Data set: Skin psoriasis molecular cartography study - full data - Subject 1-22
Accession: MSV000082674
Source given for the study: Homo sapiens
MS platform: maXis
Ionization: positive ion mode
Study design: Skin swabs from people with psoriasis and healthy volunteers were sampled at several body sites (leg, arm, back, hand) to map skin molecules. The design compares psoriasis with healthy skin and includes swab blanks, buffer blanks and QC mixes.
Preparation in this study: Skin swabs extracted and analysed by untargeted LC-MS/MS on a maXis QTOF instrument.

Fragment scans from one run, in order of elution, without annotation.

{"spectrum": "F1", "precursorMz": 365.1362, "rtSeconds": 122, "mz": [117.091, 120.080, 157.049, 157.122, 166.083, 167.068, 181.047, 193.054, 203.034, 221.081, 223.093, 299.074, 349.255, 365.134], "intensity": [11, 7, 8, 17, 9, 19, 10, 11, 7, 9, 11, 7, 21, 100]}

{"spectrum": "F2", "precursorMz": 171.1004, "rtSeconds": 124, "mz": [99.044, 107.090, 109.059, 109.111, 111.086, 118.943, 125.094, 152.077, 153.001, 153.092, 154.094, 155.013, 155.068, 171.098], "intensity": [8, 11, 8, 9, 5, 6, 9, 7, 9, 12, 8, 8, 9, 100]}

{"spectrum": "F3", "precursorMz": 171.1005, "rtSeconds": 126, "mz": [106.071, 108.089, 109.065, 117.073, 125.096, 136.086, 142.059, 150.062, 152.146, 153.096, 154.152, 155.079, 155.111, 171.099], "intensity": [9, 12, 17, 5, 20, 10, 13, 13, 8, 29, 11, 26, 14, 100]}

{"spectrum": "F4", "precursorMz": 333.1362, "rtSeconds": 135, "mz": [94.040, 105.035, 137.060, 138.064, 149.059, 150.063, 167.070, 179.069, 200.106, 271.093, 299.153, 303.123, 315.115, 331.210], "intensity": [5, 8, 45, 7, 100, 9, 63, 5, 6, 7, 5, 14, 5, 17]}

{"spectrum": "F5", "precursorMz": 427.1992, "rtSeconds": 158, "mz": [112.051, 117.092, 184.073, 199.111, 225.111, 229.122, 235.134, 239.129, 247.132, 265.143, 266.144, 408.300, 425.213, 427.197], "intensity": [11, 13, 52, 11, 31, 25, 17, 17, 17, 100, 17, 13, 44, 19]}

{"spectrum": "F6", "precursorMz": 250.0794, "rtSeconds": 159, "mz": [97.027, 98.975, 107.046, 117.089, 128.023, 133.049, 137.032, 147.100, 175.131, 179.025, 182.994, 184.054, 193.063, 250.078], "intensity": [8, 9, 12, 9, 7, 12, 6, 8, 8, 8, 9, 21, 13, 100]}

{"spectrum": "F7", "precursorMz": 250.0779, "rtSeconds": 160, "mz": [97.030, 107.052, 117.093, 157.083, 170.996, 177.085, 191.106, 195.108, 204.093, 217.147, 219.031, 231.117, 237.027, 250.079], "intensity": [28, 47, 40, 16, 19, 16, 24, 32, 17, 41, 25, 29, 20, 100]}

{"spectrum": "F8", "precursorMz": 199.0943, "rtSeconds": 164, "mz": [95.085, 97.063, 107.048, 125.062, 131.057, 140.048, 140.117, 154.066, 173.079, 181.046, 181.083, 183.103, 192.035, 199.094], "intensity": [6, 8, 5, 6, 9, 6, 8, 6, 7, 5, 8, 7, 6, 100]}

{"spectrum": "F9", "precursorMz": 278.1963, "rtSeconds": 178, "mz": [125.094, 143.105, 149.095, 211.076, 219.080, 223.139, 225.092, 233.095, 233.131, 243.160, 258.077, 259.089, 261.125, 262.132], "intensity": [16, 36, 12, 14, 30, 12, 23, 41, 17, 100, 33, 14, 65, 15]}

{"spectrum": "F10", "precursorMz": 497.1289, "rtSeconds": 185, "mz": [163.075, 167.068, 181.050, 182.051, 199.061, 253.140, 267.155, 268.158, 271.099, 325.092, 343.103, 344.107, 495.251, 495.285], "intensity": [4, 4, 100, 7, 5, 6, 24, 7, 3, 9, 11, 3, 3, 3]}

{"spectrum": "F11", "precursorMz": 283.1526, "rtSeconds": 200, "mz": [93.070, 107.052, 109.061, 121.064, 199.097, 223.137, 247.136, 253.088, 265.144, 265.173, 266.157, 267.162, 281.177, 283.150], "intensity": [9, 7, 7, 8, 6, 6, 13, 13, 14, 6, 6, 6, 8, 100]}

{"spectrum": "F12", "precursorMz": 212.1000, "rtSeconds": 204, "mz": [105.033, 106.036, 149.060, 150.063], "intensity": [30, 2, 100, 10]}

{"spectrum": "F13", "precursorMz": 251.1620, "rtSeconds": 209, "mz": [117.093, 123.077, 127.111, 141.141, 154.059, 157.095, 159.080, 163.109, 195.067, 197.120, 199.078, 217.105, 233.154, 251.161], "intensity": [6, 2, 2, 2, 2, 2, 2, 3, 2, 2, 2, 2, 3, 100]}

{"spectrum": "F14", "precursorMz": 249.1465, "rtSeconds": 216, "mz": [149.129, 191.023, 191.064, 191.086, 191.110, 203.112, 207.092, 207.125, 213.127, 215.077, 231.103, 233.136, 240.102, 249.146], "intensity": [2, 3, 4, 3, 2, 2, 2, 2, 2, 2, 2, 3, 2, 100]}

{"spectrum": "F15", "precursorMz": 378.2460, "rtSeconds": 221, "mz": [109.098, 125.095, 137.060, 143.105, 183.136, 195.103, 279.192, 323.187, 325.206, 327.120, 343.220, 344.213, 359.166, 361.236], "intensity": [46, 50, 41, 61, 43, 52, 45, 43, 56, 75, 100, 41, 77, 44]}

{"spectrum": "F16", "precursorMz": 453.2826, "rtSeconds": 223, "mz": [95.048, 109.101, 165.089, 245.133, 251.129, 283.149, 309.134, 399.203, 433.219, 433.264, 435.278, 451.232, 451.265, 453.281], "intensity": [3, 2, 3, 4, 2, 2, 2, 3, 2, 3, 5, 22, 46, 100]}

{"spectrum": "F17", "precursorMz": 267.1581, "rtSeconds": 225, "mz": [99.048, 125.060, 149.131, 161.129, 183.104, 189.124, 213.137, 226.110, 231.136, 249.112, 249.145, 251.157, 251.188, 267.156], "intensity": [4, 3, 4, 5, 6, 4, 3, 3, 8, 4, 13, 3, 4, 100]}

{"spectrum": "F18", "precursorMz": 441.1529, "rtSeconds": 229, "mz": [125.096, 167.077, 173.096, 181.086, 189.126, 205.084, 207.134, 259.165, 391.244, 409.190, 438.262, 439.229, 439.264, 441.151], "intensity": [5, 11, 6, 6, 6, 5, 6, 6, 6, 5, 8, 16, 29, 100]}

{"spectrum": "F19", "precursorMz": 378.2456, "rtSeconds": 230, "mz": [101.062, 115.077, 161.102, 175.099, 177.092, 181.083, 217.109, 217.144, 231.122, 245.140, 295.152, 341.191, 343.216, 359.205], "intensity": [20, 20, 22, 53, 19, 27, 22, 39, 56, 42, 19, 20, 59, 100]}

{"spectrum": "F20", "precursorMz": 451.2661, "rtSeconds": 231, "mz": [167.068, 189.111, 191.101, 225.117, 227.126, 245.137, 251.127, 267.119, 335.146, 375.202, 415.205, 435.269, 449.252, 451.266], "intensity": [3, 3, 3, 4, 3, 4, 5, 3, 3, 3, 3, 10, 21, 100]}

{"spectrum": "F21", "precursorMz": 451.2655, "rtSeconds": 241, "mz": [149.095, 165.091, 165.124, 231.145, 245.139, 251.160, 291.149, 309.164, 335.183, 393.225, 431.226, 433.260, 449.247, 451.267], "intensity": [4, 6, 4, 4, 8, 7, 5, 4, 7, 4, 11, 9, 43, 100]}

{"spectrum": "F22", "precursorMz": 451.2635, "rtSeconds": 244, "mz": [125.095, 227.128, 245.143, 251.163, 261.129, 275.149, 309.164, 335.183, 413.224, 431.227, 432.229, 433.255, 449.248, 451.266], "intensity": [5, 5, 7, 4, 4, 6, 5, 7, 5, 8, 7, 5, 56, 100]}

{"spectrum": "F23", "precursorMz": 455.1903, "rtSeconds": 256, "mz": [101.060, 121.103, 209.078, 211.134, 231.022, 261.111, 265.105, 337.196, 403.224, 423.273, 452.268, 453.212, 453.281, 455.189], "intensity": [2, 2, 4, 3, 2, 2, 5, 3, 2, 2, 6, 46, 8, 100]}

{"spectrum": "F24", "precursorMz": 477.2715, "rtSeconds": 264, "mz": [167.107, 191.106, 193.121, 213.112, 227.129, 245.140, 301.164, 433.249, 443.262, 457.201, 459.258, 475.213, 475.265, 477.278], "intensity": [19, 15, 15, 20, 46, 34, 19, 15, 48, 17, 38, 25, 100, 74]}

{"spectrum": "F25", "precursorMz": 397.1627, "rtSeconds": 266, "mz": [111.080, 137.093, 165.058, 175.038, 177.051, 205.051, 245.118, 246.114, 327.085, 379.248, 381.235, 395.200, 395.242, 397.166], "intensity": [12, 7, 10, 57, 11, 12, 91, 8, 47, 17, 7, 7, 21, 100]}

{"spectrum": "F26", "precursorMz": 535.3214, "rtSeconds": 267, "mz": [125.097, 137.061, 177.057, 249.150, 251.118, 267.152, 393.185, 419.241, 421.250, 517.326, 519.336, 533.266, 533.302, 535.324], "intensity": [4, 6, 4, 4, 4, 5, 4, 6, 5, 10, 5, 22, 28, 100]}

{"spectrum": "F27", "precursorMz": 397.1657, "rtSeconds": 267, "mz": [147.046, 153.090, 163.110, 175.038, 175.141, 239.125, 245.116, 246.120, 327.085, 359.255, 361.240, 363.214, 395.204, 395.241], "intensity": [19, 25, 22, 53, 27, 20, 100, 23, 19, 22, 44, 25, 26, 66]}

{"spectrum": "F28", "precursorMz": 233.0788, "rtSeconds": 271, "mz": [101.060, 105.072, 125.090, 147.116, 153.089, 173.085, 174.088, 209.055, 215.094, 216.027, 217.111, 217.141, 226.134, 233.079], "intensity": [5, 4, 5, 3, 3, 9, 4, 5, 6, 7, 27, 44, 6, 100]}

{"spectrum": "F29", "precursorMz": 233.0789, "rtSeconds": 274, "mz": [83.050, 101.063, 153.091, 155.070, 163.067, 173.081, 173.146, 181.123, 211.102, 214.104, 215.033, 217.108, 217.150, 233.080], "intensity": [6, 9, 7, 7, 6, 7, 7, 6, 7, 7, 9, 10, 12, 100]}

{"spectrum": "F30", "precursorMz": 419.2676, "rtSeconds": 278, "mz": [167.069, 189.111, 195.139, 213.111, 215.124, 227.125, 229.146, 259.153, 314.272, 383.239, 385.223, 401.254, 417.226, 419.272], "intensity": [18, 19, 17, 19, 21, 23, 22, 17, 22, 27, 51, 100, 39, 72]}

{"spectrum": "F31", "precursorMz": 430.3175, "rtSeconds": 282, "mz": [125.094, 147.114, 155.105, 163.111, 165.126, 171.114, 221.152, 227.128, 377.268, 393.264, 395.279, 396.284, 411.240, 428.271], "intensity": [21, 12, 11, 14, 11, 11, 12, 15, 34, 15, 100, 28, 18, 12]}

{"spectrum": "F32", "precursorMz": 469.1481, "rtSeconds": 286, "mz": [99.044, 127.076, 179.108, 227.130, 243.124, 261.110, 283.153, 417.283, 435.270, 449.241, 451.266, 453.263, 467.259, 469.146], "intensity": [5, 3, 3, 4, 4, 3, 3, 3, 6, 3, 5, 5, 12, 100]}

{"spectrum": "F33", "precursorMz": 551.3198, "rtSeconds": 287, "mz": [151.074, 184.077, 189.109, 227.127, 293.165, 309.166, 335.185, 336.186, 355.210, 548.292, 548.346, 549.307, 549.377, 551.320], "intensity": [11, 11, 14, 10, 10, 10, 37, 10, 10, 10, 13, 59, 88, 100]}

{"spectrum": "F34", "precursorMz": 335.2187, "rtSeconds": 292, "mz": [99.081, 115.071, 135.089, 137.065, 149.057, 150.061, 175.069, 189.084, 195.176, 207.113, 245.107, 319.157, 333.204, 335.218], "intensity": [5, 4, 4, 5, 6, 10, 4, 5, 4, 5, 5, 6, 6, 100]}

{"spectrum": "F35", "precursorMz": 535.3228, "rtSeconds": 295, "mz": [184.073, 227.130, 245.135, 277.185, 335.182, 387.233, 393.225, 419.235, 477.288, 501.307, 518.324, 519.325, 533.303, 535.322], "intensity": [37, 5, 7, 7, 10, 7, 5, 17, 7, 8, 38, 14, 58, 100]}

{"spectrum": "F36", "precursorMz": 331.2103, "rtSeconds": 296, "mz": [105.033, 107.082, 125.095, 149.059, 150.064, 157.122, 189.112, 190.115, 223.094, 277.223, 279.195, 295.225, 313.203, 331.210], "intensity": [5, 5, 12, 100, 17, 7, 26, 10, 5, 10, 8, 6, 15, 77]}

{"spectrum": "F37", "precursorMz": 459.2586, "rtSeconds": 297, "mz": [133.101, 143.105, 149.088, 151.111, 227.129, 245.138, 253.144, 271.154, 423.233, 424.242, 425.258, 441.251, 442.249, 457.222], "intensity": [17, 18, 15, 16, 43, 36, 90, 50, 32, 20, 22, 100, 18, 21]}

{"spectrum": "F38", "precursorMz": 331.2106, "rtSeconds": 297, "mz": [97.063, 125.096, 149.060, 150.063, 153.129, 189.115, 244.109, 277.216, 279.196, 295.226, 313.200, 315.121, 329.187, 331.208], "intensity": [7, 7, 80, 10, 7, 8, 7, 8, 14, 7, 6, 6, 10, 100]}

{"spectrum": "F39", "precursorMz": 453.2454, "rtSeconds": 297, "mz": [99.051, 143.105, 157.101, 175.113, 184.078, 189.112, 209.113, 227.127, 249.183, 265.142, 416.261, 451.269, 451.301, 453.247], "intensity": [5, 4, 3, 4, 4, 5, 5, 7, 3, 4, 4, 20, 22, 100]}

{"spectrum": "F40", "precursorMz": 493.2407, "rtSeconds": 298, "mz": [125.094, 143.105, 181.121, 208.059, 221.149, 249.113, 267.163, 305.141, 457.277, 459.311, 477.313, 491.276, 491.293, 493.242], "intensity": [2, 2, 2, 2, 2, 3, 2, 2, 2, 2, 2, 8, 7, 100]}

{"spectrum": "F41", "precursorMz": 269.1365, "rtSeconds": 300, "mz": [97.064, 107.083, 117.090, 121.103, 125.090, 165.126, 223.137, 249.149, 251.124, 251.216, 252.208, 267.134, 267.163, 269.136], "intensity": [4, 4, 6, 5, 6, 6, 7, 6, 4, 4, 5, 5, 8, 100]}

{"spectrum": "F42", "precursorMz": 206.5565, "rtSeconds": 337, "mz": [105.033, 105.071, 114.089, 160.993, 161.998, 165.114, 169.084, 176.960, 179.003, 187.150, 195.055, 197.012, 198.026, 204.058], "intensity": [100, 7, 8, 9, 10, 6, 7, 8, 19, 7, 9, 20, 6, 16]}

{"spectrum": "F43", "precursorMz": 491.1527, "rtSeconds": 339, "mz": [105.033, 149.060, 167.105, 215.019, 334.094, 335.095, 371.080, 457.318, 475.105, 475.305, 476.109, 488.337, 489.241, 489.308], "intensity": [13, 15, 5, 7, 100, 13, 5, 5, 17, 6, 6, 5, 10, 21]}

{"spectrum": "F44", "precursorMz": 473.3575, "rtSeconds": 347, "mz": [99.071, 202.131, 212.164, 228.160, 234.120, 249.182, 299.195, 370.301, 439.327, 453.343, 454.342, 471.238, 471.350, 473.358], "intensity": [29, 20, 36, 51, 26, 22, 23, 20, 21, 55, 41, 30, 100, 69]}

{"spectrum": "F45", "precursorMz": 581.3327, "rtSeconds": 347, "mz": [127.077, 191.145, 227.126, 267.157, 337.103, 369.224, 393.236, 421.217, 423.236, 543.342, 565.352, 578.348, 579.350, 581.331], "intensity": [5, 6, 9, 24, 14, 5, 8, 7, 6, 5, 5, 6, 37, 100]}

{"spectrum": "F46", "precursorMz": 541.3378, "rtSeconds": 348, "mz": [189.113, 227.124, 233.184, 337.102, 381.224, 399.236, 489.365, 507.352, 523.318, 523.364, 523.415, 525.405, 539.340, 541.333], "intensity": [66, 55, 27, 42, 26, 82, 24, 24, 30, 46, 25, 29, 27, 100]}

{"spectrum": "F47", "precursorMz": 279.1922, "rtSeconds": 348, "mz": [97.103, 111.112, 121.103, 141.090, 145.100, 157.103, 197.148, 219.114, 228.974, 243.159, 261.179, 261.225, 263.240, 279.194], "intensity": [8, 9, 16, 12, 8, 7, 8, 8, 7, 16, 8, 9, 9, 100]}

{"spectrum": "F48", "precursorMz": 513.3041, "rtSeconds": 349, "mz": [131.086, 137.096, 203.141, 227.165, 467.262, 468.266, 476.303, 477.334, 478.316, 479.339, 493.387, 511.298, 511.339, 513.304], "intensity": [4, 8, 4, 5, 93, 24, 4, 5, 6, 4, 6, 9, 37, 100]}

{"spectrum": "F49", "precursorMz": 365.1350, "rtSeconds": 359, "mz": [99.080, 115.077, 151.094, 157.123, 175.131, 207.098, 239.145, 319.191, 320.298, 349.264, 363.185, 363.208, 363.258, 365.137], "intensity": [5, 9, 9, 9, 8, 6, 5, 6, 9, 8, 9, 8, 13, 100]}

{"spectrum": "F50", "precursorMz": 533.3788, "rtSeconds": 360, "mz": [149.061, 150.065, 159.119, 171.103, 193.082, 195.101, 245.139, 307.122, 351.144, 417.262, 500.298, 531.297, 531.363, 533.379], "intensity": [32, 9, 7, 7, 10, 8, 10, 27, 7, 6, 7, 12, 48, 100]}

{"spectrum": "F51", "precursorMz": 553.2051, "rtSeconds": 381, "mz": [149.058, 167.109, 213.111, 289.183, 293.209, 333.092, 365.137, 366.147, 431.169, 473.346, 535.328, 550.349, 551.362, 553.206], "intensity": [5, 7, 7, 5, 5, 10, 21, 6, 11, 32, 6, 12, 9, 100]}

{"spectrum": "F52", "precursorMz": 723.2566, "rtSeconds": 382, "mz": [83.049, 175.145, 184.075, 227.122, 295.190, 320.172, 365.134, 381.110, 381.190, 382.112, 383.118, 720.386, 721.421, 721.471], "intensity": [4, 5, 6, 4, 5, 4, 27, 100, 8, 26, 8, 5, 13, 7]}

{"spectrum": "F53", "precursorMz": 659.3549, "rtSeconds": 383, "mz": [188.115, 291.160, 317.209, 318.214, 319.223, 365.135, 365.252, 366.134, 638.431, 639.404, 642.441, 643.380, 657.386, 657.449], "intensity": [3, 3, 12, 3, 4, 100, 3, 22, 3, 4, 4, 3, 4, 7]}

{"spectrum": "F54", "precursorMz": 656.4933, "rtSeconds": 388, "mz": [99.079, 175.134, 203.145, 215.164, 317.210, 335.192, 365.138, 541.313, 639.461, 653.363, 653.412, 654.384, 654.438, 656.495], "intensity": [12, 14, 11, 17, 23, 11, 42, 14, 18, 13, 18, 18, 14, 100]}

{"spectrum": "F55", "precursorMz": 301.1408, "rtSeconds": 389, "mz": [95.085, 149.102, 157.083, 169.017, 187.966, 188.096, 233.077, 233.116, 235.060, 245.226, 265.243, 267.155, 285.220, 301.144], "intensity": [10, 10, 10, 10, 10, 9, 12, 11, 9, 9, 9, 10, 10, 100]}

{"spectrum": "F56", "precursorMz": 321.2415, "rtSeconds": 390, "mz": [87.039, 97.067, 101.059, 105.065, 131.076, 153.023, 165.926, 191.172, 281.138, 301.126, 319.182, 319.224, 319.263, 321.237], "intensity": [9, 9, 6, 7, 6, 6, 7, 10, 9, 7, 8, 14, 7, 100]}

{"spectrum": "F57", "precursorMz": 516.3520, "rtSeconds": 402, "mz": [103.040, 227.133, 241.146, 245.141, 291.232, 309.170, 311.257, 373.187, 374.187, 481.352, 497.355, 499.332, 500.334, 516.354], "intensity": [12, 11, 15, 6, 8, 6, 7, 33, 7, 12, 6, 13, 12, 100]}

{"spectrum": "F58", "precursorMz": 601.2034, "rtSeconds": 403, "mz": [133.085, 163.073, 193.124, 233.081, 239.103, 381.092, 407.217, 415.256, 479.172, 598.463, 599.362, 599.422, 599.455, 601.205], "intensity": [4, 3, 3, 8, 2, 13, 3, 3, 5, 2, 3, 4, 3, 100]}

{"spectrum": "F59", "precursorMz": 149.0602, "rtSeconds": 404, "mz": [90.980, 149.058], "intensity": [15, 100]}

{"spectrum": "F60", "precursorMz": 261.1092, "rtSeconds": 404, "mz": [117.088, 137.129, 142.122, 162.138, 167.100, 191.140, 210.157, 225.146, 226.153, 227.128, 233.119, 244.016, 244.176, 261.106], "intensity": [8, 8, 8, 8, 10, 8, 12, 10, 8, 10, 9, 10, 9, 100]}

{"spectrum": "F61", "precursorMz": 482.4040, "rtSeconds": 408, "mz": [89.061, 99.083, 113.129, 133.085, 177.111, 239.145, 283.173, 300.239, 463.368, 465.380, 466.381, 467.389, 480.388, 482.404], "intensity": [5, 4, 8, 26, 14, 4, 32, 5, 9, 100, 24, 6, 6, 75]}

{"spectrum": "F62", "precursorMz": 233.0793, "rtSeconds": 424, "mz": [125.096, 129.090, 178.079, 198.123, 199.195, 217.144, 233.081], "intensity": [7, 10, 6, 5, 7, 6, 100]}

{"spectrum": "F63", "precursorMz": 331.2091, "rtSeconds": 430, "mz": [95.011, 105.035, 106.064, 139.078, 149.060, 149.097, 150.061, 151.098, 183.207, 240.268, 269.271, 329.190, 329.231, 331.208], "intensity": [3, 5, 3, 3, 60, 3, 10, 9, 5, 3, 3, 5, 4, 100]}

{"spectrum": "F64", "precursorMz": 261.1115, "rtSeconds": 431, "mz": [84.959, 98.956, 125.095, 127.073, 143.110, 144.110, 168.049, 168.107, 199.141, 206.040, 227.139, 227.171, 259.121, 259.287], "intensity": [44, 33, 43, 34, 55, 39, 47, 44, 36, 60, 39, 100, 50, 35]}

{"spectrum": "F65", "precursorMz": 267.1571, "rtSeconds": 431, "mz": [147.080, 149.098, 161.096, 189.000, 209.117, 245.157, 249.161, 249.237, 250.112, 251.158, 251.189, 265.132, 265.182, 267.156], "intensity": [4, 4, 4, 3, 4, 5, 4, 3, 4, 4, 5, 5, 4, 100]}

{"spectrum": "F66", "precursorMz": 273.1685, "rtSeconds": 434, "mz": [107.069, 123.116, 131.085, 158.964, 171.083, 180.177, 189.114, 190.044, 209.153, 217.041, 218.185, 235.143, 255.156, 273.167], "intensity": [4, 3, 3, 4, 4, 3, 3, 6, 3, 3, 4, 4, 5, 100]}

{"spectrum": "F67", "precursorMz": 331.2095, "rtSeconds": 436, "mz": [89.056, 91.050, 105.031, 106.038, 123.041, 149.060, 151.098, 169.089, 205.082, 310.190, 329.162, 329.192, 329.229, 331.209], "intensity": [4, 3, 4, 3, 4, 81, 5, 3, 4, 3, 3, 4, 5, 100]}

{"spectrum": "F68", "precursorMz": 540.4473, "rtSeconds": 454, "mz": [89.060, 131.070, 133.086, 157.146, 177.117, 197.224, 201.021, 221.142, 327.198, 337.126, 446.955, 523.422, 524.420, 540.448], "intensity": [4, 5, 13, 5, 6, 8, 4, 4, 22, 4, 3, 77, 22, 100]}

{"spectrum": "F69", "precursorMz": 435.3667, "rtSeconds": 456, "mz": [125.140, 133.087, 133.111, 155.181, 161.024, 175.036, 177.113, 233.075, 233.124, 239.148, 294.191, 365.149, 433.269, 435.372], "intensity": [29, 68, 23, 42, 19, 18, 29, 20, 19, 29, 18, 22, 26, 100]}

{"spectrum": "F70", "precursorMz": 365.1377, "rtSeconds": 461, "mz": [85.068, 89.056, 107.070, 115.079, 133.083, 147.084, 157.121, 289.180, 347.314, 349.259, 363.159, 363.217, 363.247, 365.138], "intensity": [4, 4, 5, 5, 6, 4, 4, 4, 14, 7, 4, 4, 3, 100]}

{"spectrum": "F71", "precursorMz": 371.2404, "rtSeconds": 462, "mz": [123.106, 125.973, 158.153, 211.091, 247.098, 265.220, 268.277, 303.101, 316.816, 351.258, 369.164, 369.251, 369.298, 371.240], "intensity": [5, 5, 4, 5, 5, 6, 4, 4, 5, 5, 5, 8, 100, 95]}

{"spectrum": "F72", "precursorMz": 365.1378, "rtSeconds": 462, "mz": [113.131, 117.090, 141.161, 151.047, 151.095, 157.121, 279.157, 313.193, 347.316, 349.264, 363.178, 363.209, 363.250, 365.137], "intensity": [3, 5, 3, 4, 9, 4, 4, 4, 15, 4, 7, 5, 7, 100]}

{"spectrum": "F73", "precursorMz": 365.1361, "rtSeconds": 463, "mz": [117.055, 125.130, 151.095, 152.098, 157.121, 203.069, 226.951, 243.081, 347.318, 347.408, 349.259, 363.175, 363.286, 365.137], "intensity": [3, 3, 3, 3, 6, 3, 4, 3, 9, 3, 12, 7, 3, 100]}

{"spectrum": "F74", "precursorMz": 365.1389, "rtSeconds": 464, "mz": [90.978, 102.059, 123.046, 151.101, 157.124, 175.131, 226.950, 229.099, 260.250, 347.178, 347.321, 349.253, 363.294, 365.136], "intensity": [2, 3, 3, 5, 7, 3, 3, 2, 3, 3, 10, 6, 3, 100]}

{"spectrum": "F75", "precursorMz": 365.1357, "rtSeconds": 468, "mz": [95.087, 99.082, 117.086, 157.122, 158.964, 161.014, 202.087, 226.962, 333.135, 347.310, 349.214, 349.257, 363.387, 365.137], "intensity": [6, 5, 4, 15, 5, 4, 6, 3, 4, 5, 4, 10, 4, 100]}

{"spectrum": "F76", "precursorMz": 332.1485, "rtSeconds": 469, "mz": [91.053, 95.014, 149.059, 149.106, 150.065, 183.119, 217.079, 233.155, 241.089, 267.157, 301.250, 313.287, 315.127, 330.195], "intensity": [3, 3, 100, 11, 5, 3, 3, 3, 5, 3, 3, 4, 4, 3]}

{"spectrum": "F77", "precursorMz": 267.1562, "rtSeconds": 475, "mz": [87.046, 95.090, 115.074, 159.117, 193.117, 199.099, 207.063, 209.078, 209.114, 213.161, 249.153, 265.146, 267.157], "intensity": [12, 3, 5, 3, 4, 3, 3, 6, 4, 4, 12, 5, 100]}

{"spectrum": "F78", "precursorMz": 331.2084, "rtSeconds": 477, "mz": [105.034, 147.086, 149.059, 150.063, 240.278, 279.224, 293.293, 295.190, 295.253, 312.124, 313.306, 329.192, 329.298, 331.207], "intensity": [3, 2, 45, 5, 3, 2, 3, 3, 2, 2, 2, 7, 2, 100]}

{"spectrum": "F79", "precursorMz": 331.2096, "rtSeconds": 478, "mz": [97.066, 117.036, 132.995, 147.085, 149.060, 180.179, 209.142, 248.880, 255.157, 313.293, 314.290, 329.188, 329.228, 331.209], "intensity": [2, 2, 3, 2, 60, 2, 3, 2, 2, 4, 2, 6, 5, 100]}

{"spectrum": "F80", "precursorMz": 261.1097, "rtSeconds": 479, "mz": [101.057, 115.079, 123.077, 149.156, 169.091, 169.122, 199.125, 208.138, 219.982, 220.153, 225.148, 239.007, 243.020, 261.111], "intensity": [16, 9, 11, 8, 5, 8, 8, 6, 6, 5, 10, 5, 5, 100]}

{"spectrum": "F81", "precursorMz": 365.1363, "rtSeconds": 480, "mz": [123.040, 157.125, 158.962, 195.136, 197.150, 203.067, 224.077, 227.093, 238.089, 243.027, 244.106, 349.259, 363.158, 365.136], "intensity": [3, 6, 2, 2, 2, 3, 2, 2, 2, 3, 2, 6, 2, 100]}

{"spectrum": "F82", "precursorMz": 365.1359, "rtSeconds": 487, "mz": [90.975, 135.101, 137.057, 226.945, 233.174, 252.880, 281.130, 296.140, 301.055, 319.239, 321.057, 349.261, 363.209, 365.135], "intensity": [6, 3, 3, 8, 4, 3, 3, 3, 3, 4, 3, 8, 4, 100]}

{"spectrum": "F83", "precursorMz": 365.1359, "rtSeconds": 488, "mz": [115.075, 117.094, 184.887, 223.090, 226.953, 281.840, 283.153, 297.176, 306.291, 307.200, 347.318, 349.253, 363.209, 365.137], "intensity": [5, 5, 3, 3, 7, 3, 3, 3, 3, 3, 3, 3, 3, 100]}

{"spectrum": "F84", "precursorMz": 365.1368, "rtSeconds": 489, "mz": [99.079, 153.054, 157.130, 158.963, 161.028, 179.057, 179.106, 184.888, 205.124, 246.077, 297.224, 349.259, 363.177, 365.138], "intensity": [4, 3, 3, 4, 3, 3, 2, 3, 4, 3, 2, 7, 3, 100]}

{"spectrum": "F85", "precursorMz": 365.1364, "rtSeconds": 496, "mz": [129.054, 157.086, 162.989, 196.976, 197.043, 225.111, 226.209, 244.102, 331.232, 345.272, 349.258, 363.169, 363.208, 365.135], "intensity": [3, 4, 3, 3, 4, 4, 3, 4, 4, 3, 10, 3, 3, 100]}

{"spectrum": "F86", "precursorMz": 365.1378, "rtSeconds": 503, "mz": [115.120, 123.047, 125.096, 151.099, 157.119, 226.966, 227.934, 233.173, 243.098, 279.117, 280.143, 349.260, 363.221, 365.138], "intensity": [4, 3, 3, 3, 11, 4, 3, 5, 3, 3, 3, 9, 3, 100]}

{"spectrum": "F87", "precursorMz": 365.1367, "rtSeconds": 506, "mz": [89.059, 90.976, 92.981, 154.048, 155.069, 158.968, 162.999, 226.959, 283.190, 349.197, 349.263, 363.176, 363.204, 365.135], "intensity": [3, 3, 3, 3, 3, 3, 4, 3, 3, 3, 6, 3, 3, 100]}

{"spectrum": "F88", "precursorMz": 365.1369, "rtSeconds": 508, "mz": [182.895, 193.090, 215.158, 221.149, 223.100, 227.956, 233.193, 237.109, 252.876, 298.167, 307.147, 349.258, 363.219, 365.137], "intensity": [2, 3, 3, 2, 4, 2, 3, 3, 3, 2, 3, 12, 3, 100]}

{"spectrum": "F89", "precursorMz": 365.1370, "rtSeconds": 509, "mz": [99.079, 117.090, 123.038, 157.121, 158.126, 175.156, 239.082, 243.107, 296.997, 349.258, 354.718, 363.171, 363.207, 365.137], "intensity": [4, 3, 4, 7, 5, 4, 4, 4, 4, 6, 5, 4, 7, 100]}

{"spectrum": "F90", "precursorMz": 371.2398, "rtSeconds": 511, "mz": [123.080, 143.108, 188.909, 239.103, 243.098, 268.266, 325.327, 328.279, 329.189, 369.188, 369.225, 369.301, 369.420, 371.241], "intensity": [3, 3, 3, 4, 4, 6, 4, 4, 11, 7, 7, 8, 4, 100]}

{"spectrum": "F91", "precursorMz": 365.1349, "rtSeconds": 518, "mz": [107.967, 117.127, 157.120, 158.960, 165.926, 182.898, 223.093, 226.957, 243.103, 252.874, 308.865, 349.256, 363.255, 365.136], "intensity": [4, 3, 6, 3, 3, 4, 6, 4, 4, 3, 3, 11, 5, 100]}
